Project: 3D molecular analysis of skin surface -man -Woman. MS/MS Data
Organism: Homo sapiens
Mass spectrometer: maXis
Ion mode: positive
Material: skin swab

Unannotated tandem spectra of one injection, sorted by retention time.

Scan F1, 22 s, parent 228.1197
strong (>30%): 157.9901 180.0720 206.9510 211.9161 228.1215
medium (5-30%): 90.9990 111.9676 126.9492 128.9437 131.9714 140.9839 144.9865 152.9972 154.9877 157.9701 160.9708 165.0590 166.0962 167.0645 167.9763 172.9861 181.0079 185.9870 199.9934 206.0302 213.1143

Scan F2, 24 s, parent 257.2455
strong (>30%): 98.9828 130.0466 131.1063 147.0981 154.9333 177.1147 193.0193 197.0772 210.0315 230.9991 237.2077 239.1529 240.1381 255.1370 257.2465
medium (5-30%): 103.0733 255.1021

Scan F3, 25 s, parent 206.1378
strong (>30%): 206.1399
medium (5-30%): 100.9447 104.0495 105.0670 113.9635 124.0731 125.8730 142.0208 143.0449 146.9654 166.1219 169.1184 170.1144 182.8629 186.9927 188.1292 190.1216 192.0639 200.1201
weak (<5%): 169.8308 188.2084

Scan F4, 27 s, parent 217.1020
strong (>30%): 217.1037
medium (5-30%): 102.0897 125.9958 131.0038 141.9924 142.0493 143.0497 156.0799 168.9916 173.1328 176.9320 181.0884 185.0655 198.0087
weak (<5%): 157.9877

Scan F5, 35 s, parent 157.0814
strong (>30%): 95.0877 112.0287 113.0569 116.0195 137.0241 141.0737 142.0255 157.0849
medium (5-30%): 87.9103 113.9644 116.9753 139.0576 147.0184

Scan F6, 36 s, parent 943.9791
strong (>30%): 243.1166 306.8883 308.2670 389.6828 443.9650 500.9342 527.7414 537.8427 551.9976 646.9132 677.4589 740.9022 763.9822 796.9496 800.6338 808.7518 824.7391 826.4203 897.7747 900.4958 923.0663
medium (5-30%): 278.1574 472.0847 810.3089 930.6154

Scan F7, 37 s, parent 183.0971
strong (>30%): 97.9710 98.9948 100.9328 101.9631 111.0934 122.0971 124.0497 125.0482 140.9698 141.9577 143.9365 143.9609 144.0010 145.9635 154.9655 157.9852 181.0729 181.1794 183.1007
medium (5-30%): 102.0314 125.9892 137.0164 163.0226 177.0988

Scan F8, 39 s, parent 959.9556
strong (>30%): 157.0860 398.0205 421.0019 458.8569 507.5890 509.8917 565.9487 609.9943 646.7368 682.7221 715.9334 730.4044 741.7754 745.3624 758.7882 761.3505 767.7667 779.7850 788.1879 803.6275 804.3611 808.0397 860.7712 871.6363 885.9959 941.4847 943.9717
medium (5-30%): 780.4019 805.7106

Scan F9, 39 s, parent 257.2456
strong (>30%): 130.0987 166.9824 169.0202 197.0773 257.2473
medium (5-30%): 159.1380 163.1497 205.1800 211.1146 222.8988 224.0531 224.0829 237.1281 254.9783

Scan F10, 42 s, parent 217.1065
strong (>30%): 75.0990 217.1053
medium (5-30%): 113.9580 128.9686 174.9916 190.1134 192.9972 199.0068 201.9769

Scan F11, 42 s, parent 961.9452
strong (>30%): 959.9565
medium (5-30%): 291.1559 383.0954 502.9542 507.0060 522.8702 576.9328 649.0564 690.7949 702.9252 703.5110 703.5532 705.0955 720.7815 798.8107 805.8174 831.8818 858.4368 870.8310 900.4783 904.1069 912.8285 913.0750 921.9726 922.0270 946.1246 961.9489

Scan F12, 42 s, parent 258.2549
strong (>30%): 75.0214 117.0908 123.0401 129.8923 166.0039 172.9547 181.0723 215.0186 237.2199
medium (5-30%): 187.9000 200.2525

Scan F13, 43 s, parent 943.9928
strong (>30%): 943.9908
medium (5-30%): 454.1368 456.8977 468.9422 499.8170 529.7688 633.0334 641.8364 697.8322 789.9930 805.7891 902.8685 913.2614 941.9055

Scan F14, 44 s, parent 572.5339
strong (>30%): 191.9618 292.9482 306.8780 312.2281 343.2467 365.8778 413.2466 467.0049 480.1443 505.6580 505.9758 509.9812 511.0109 512.0372 516.3061 526.5262 528.9401 570.2932
medium (5-30%): 172.0581 311.9257 365.2271 424.1455 544.9089

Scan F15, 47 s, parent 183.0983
strong (>30%): 97.9678 112.9532 126.9654 136.9046 141.9580 171.9042 181.0723 183.0996
medium (5-30%): 111.8771 123.0621 142.9693 143.9556 181.1687

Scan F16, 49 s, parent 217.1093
strong (>30%): 140.9177 174.9915 176.9742 178.0029 191.0556 201.0078 215.0565
medium (5-30%): 88.0410

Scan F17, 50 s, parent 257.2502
strong (>30%): 257.2474
medium (5-30%): 86.8907 109.0990 125.9622 151.0464 153.1251 157.0857 165.9909 172.9702 195.9499 196.9848 202.9536 203.9301 213.8469 218.9790 230.2796 237.0665 237.2166 239.1472 239.9895 240.9060 254.9429 255.1429

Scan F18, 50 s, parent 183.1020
strong (>30%): 97.9668 113.9622 141.9584 144.0011 165.0794 181.0667 181.1069 183.1002
medium (5-30%): 124.0420 126.9693 139.9601 143.9647 147.0401 171.8231 172.0841 181.1658

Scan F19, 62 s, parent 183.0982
strong (>30%): 113.9601 141.9605 159.9671 183.0995
medium (5-30%): 98.9610 125.9846 140.9556 142.1228 142.9639 155.9654 163.8723

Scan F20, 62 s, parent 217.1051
strong (>30%): 167.9996 168.9683 174.9995 176.9293 194.0076 199.9568 200.0975 208.1437 217.1047
medium (5-30%): 137.9895 171.8806 194.9335

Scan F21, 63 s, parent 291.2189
strong (>30%): 160.1326
medium (5-30%): 142.1243 144.0989 216.9285 237.2257 247.0705 254.9432 257.8239 273.2260 275.2164
weak (<5%): 205.1542

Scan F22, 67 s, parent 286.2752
strong (>30%): 103.0774 117.0917 119.0422 121.1117 125.0950 143.9102 159.1454 167.1701 181.0562 193.9953 195.1740 199.0041 201.1824 202.8688 212.0061 213.0244 215.0537 215.2012 220.9746 223.1722 233.7325 243.0733 243.2254 244.9915 246.9266 263.0201 265.2551 267.1838 268.2617 284.2961
medium (5-30%): 242.9648 249.0797

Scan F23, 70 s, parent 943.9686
strong (>30%): 305.9792 433.0013 502.8427 575.5140 575.7241 576.9042 609.8956 710.2944 733.3167 747.7600 767.1763 773.3292 779.0178 788.1204 816.6722 818.2028 838.2193 846.7279 866.8069 868.8472 886.4160 924.3369
medium (5-30%): 312.3125 763.7186 826.8155 850.8445

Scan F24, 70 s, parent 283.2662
strong (>30%): 142.0446 155.1736 157.1208 159.1404 177.0034 185.1494 201.1914 216.9197 221.2350 223.1008 225.0968 225.2282 237.0422 247.2519 249.0325 265.2504

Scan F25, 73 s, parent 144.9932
strong (>30%): 101.0268 111.1091 120.1095 125.9892 128.9542 129.1133 143.1068
medium (5-30%): 83.0859 115.0932 116.1075 125.0905 130.9515 142.1205 143.0806

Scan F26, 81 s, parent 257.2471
strong (>30%): 167.9248 178.9202 196.7783 225.9994 242.9646 255.1338 257.2508
medium (5-30%): 149.0062 196.0030 199.1247 237.2321 239.1420 240.0020 255.2323

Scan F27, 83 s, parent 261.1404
strong (>30%): 123.9756 142.9425 152.0534 186.0468 186.9654 199.9624 219.9373 220.9005 259.1163

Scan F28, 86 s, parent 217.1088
strong (>30%): 91.0579 114.9673 138.9427 168.9166 170.9739 178.0084 179.1440 181.1259 194.9513 199.9513 200.0076
medium (5-30%): 175.0733 175.8536 203.9843

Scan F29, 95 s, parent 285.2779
strong (>30%): 121.1007 141.1635 162.9741 164.9056 211.9508 285.2765
medium (5-30%): 89.0560 103.0753 111.0828 135.1151 157.9825 168.9242 195.9890 213.9256 215.0073 215.1936 223.9814 224.0529 226.8647 227.0146 239.0163 239.1363 248.2510

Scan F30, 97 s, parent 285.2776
strong (>30%): 181.1524 251.9615 285.2791
medium (5-30%): 97.0734 115.0845 117.0894 122.1035 123.1150 125.1015 135.1197 143.1042 148.9940 151.0121 159.0445 162.9995 164.9836 166.9769 172.0945 173.1509 179.0053 193.9925 199.1695 201.1884 209.1238 219.9135 221.0098 222.0050 223.9813 225.1115 229.2231 239.0162 239.1147 243.9457 247.2469 257.2519 267.1510

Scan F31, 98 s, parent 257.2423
strong (>30%): 95.0876 97.0989 97.1362 98.9748 125.0993 128.0705 131.1039 140.0425 144.9827 167.0824 170.7890 174.9888 184.9245 193.9326 198.9280 211.0159 212.9428 214.9455 219.2117 241.0079 243.1506

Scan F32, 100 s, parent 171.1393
strong (>30%): 100.9887 110.9759 130.0103 132.0021 132.1040 152.0068 154.9654 166.8177 169.0459

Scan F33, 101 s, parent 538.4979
strong (>30%): 308.0400 374.9552 376.9772 406.9555 441.0848 491.9730 498.4876 520.1434

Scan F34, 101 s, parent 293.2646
strong (>30%): 140.0427 140.1110 142.1263 143.1306 160.1334 250.0731 273.2128
medium (5-30%): 113.0357 119.0487 123.0451 145.0800 149.0233 159.0450 161.1324 162.1394 165.0488 188.0446 202.9198 204.0753 215.0712 215.9973 217.8733 234.9449 248.9509 249.0702 258.1562 290.8029 291.0762

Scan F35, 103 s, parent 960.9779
strong (>30%): 466.4718 572.0530 587.7382 669.6909 678.8635 784.9111 795.8042 807.3660 811.2612 834.9209 837.4818 850.0956 870.9072 957.8094 959.3375 960.9875
medium (5-30%): 743.7165 871.2714 917.2651

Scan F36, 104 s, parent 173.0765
strong (>30%): 107.0880 153.0465 170.0073 173.0771
medium (5-30%): 152.9653 158.1152

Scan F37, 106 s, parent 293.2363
strong (>30%): 96.0780 98.9710 114.0961 139.0406 140.0426 140.1086 142.1265 147.0233 159.9397 160.1375 162.1445 185.9056 202.8687 231.9953 233.0119 251.8796 261.1931 273.2357 291.0812 291.1083 291.2374

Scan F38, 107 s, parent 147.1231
strong (>30%): 105.0343 110.9779 112.1171 115.0269 120.1106 128.9504 129.1162 138.1133
medium (5-30%): 118.0691 131.9987

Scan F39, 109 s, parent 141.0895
strong (>30%): 98.9551 121.9739 122.9782 123.9712

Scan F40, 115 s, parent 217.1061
strong (>30%): 86.9019 109.1012 131.0107 144.0809 144.0994 154.9952 155.0594 162.9463 171.0000 173.9953 174.9364 174.9890 183.0594 183.1025 189.9653
medium (5-30%): 165.1640 182.1424
